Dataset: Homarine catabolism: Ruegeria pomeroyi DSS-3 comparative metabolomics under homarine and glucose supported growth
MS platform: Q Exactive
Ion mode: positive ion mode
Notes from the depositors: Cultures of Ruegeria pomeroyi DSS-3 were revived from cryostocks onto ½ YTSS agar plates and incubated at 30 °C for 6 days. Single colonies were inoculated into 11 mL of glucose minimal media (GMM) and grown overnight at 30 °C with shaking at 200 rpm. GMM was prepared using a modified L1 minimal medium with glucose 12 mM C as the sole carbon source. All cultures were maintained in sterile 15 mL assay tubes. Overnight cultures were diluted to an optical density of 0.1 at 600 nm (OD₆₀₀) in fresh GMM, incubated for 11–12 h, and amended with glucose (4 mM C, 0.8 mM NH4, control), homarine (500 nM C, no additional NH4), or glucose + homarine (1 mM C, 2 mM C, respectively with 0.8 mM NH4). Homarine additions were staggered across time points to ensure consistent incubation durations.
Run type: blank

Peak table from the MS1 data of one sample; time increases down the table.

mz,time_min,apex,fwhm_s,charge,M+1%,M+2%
94.046,8.88,4.7e4,8,-,-,-
106.053,8.88,3.1e4,6,-,-,-
211.169,8.88,2.4e4,45,-,-,-
286.249,8.88,2.0e4,31,-,-,-
128.107,8.88,1.7e4,13,-,-,-
126.091,8.88,1.5e4,17,-,-,-
152.107,8.88,1.4e4,7,-,-,-
170.100,8.90,4.2e4,18,-,-,-
226.107,8.90,4.1e4,34,-,-,-
123.081,8.90,2.8e4,43,-,-,-
193.134,8.90,2.8e4,51,-,-,-
722.977,8.90,1.8e4,8,-,-,-
315.158,8.90,1.8e4,17,-,-,-
182.118,8.90,1.8e4,9,-,-,-
125.096,8.90,1.6e4,17,-,-,-
284.295,8.90,1.5e4,14,-,-,-
250.988,8.92,5.8e4,24,-,-,-
244.118,8.92,5.7e4,26,-,-,-
120.091,8.92,2.7e4,74,-,-,-
345.003,8.92,1.9e4,18,-,-,-
198.113,8.92,1.7e4,13,-,-,-
311.233,8.92,1.7e4,16,-,-,-
149.060,8.92,1.6e4,29,-,-,-
183.102,8.92,1.5e4,23,-,-,-
98.985,8.93,3.5e4,33,-,-,-
185.128,8.93,2.1e4,37,-,-,-
233.112,8.93,2.0e4,61,-,-,-
155.087,8.93,2.0e4,9,-,-,-
124.100,8.95,1.6e5,4,-,-,-
117.066,8.95,1.5e5,5,-,-,-
136.087,8.95,1.4e5,6,-,-,-
113.071,8.95,1.4e5,4,-,-,-
85.077,8.95,1.4e5,4,-,-,-
114.066,8.95,1.4e5,4,-,-,-
151.098,8.95,1.3e5,4,-,-,-
100.051,8.95,1.2e5,4,-,-,-
125.082,8.95,1.1e5,4,-,-,-
126.103,8.95,1.1e5,5,-,-,-
84.056,8.95,1.1e5,4,-,-,-
111.092,8.95,1.1e5,4,-,-,-
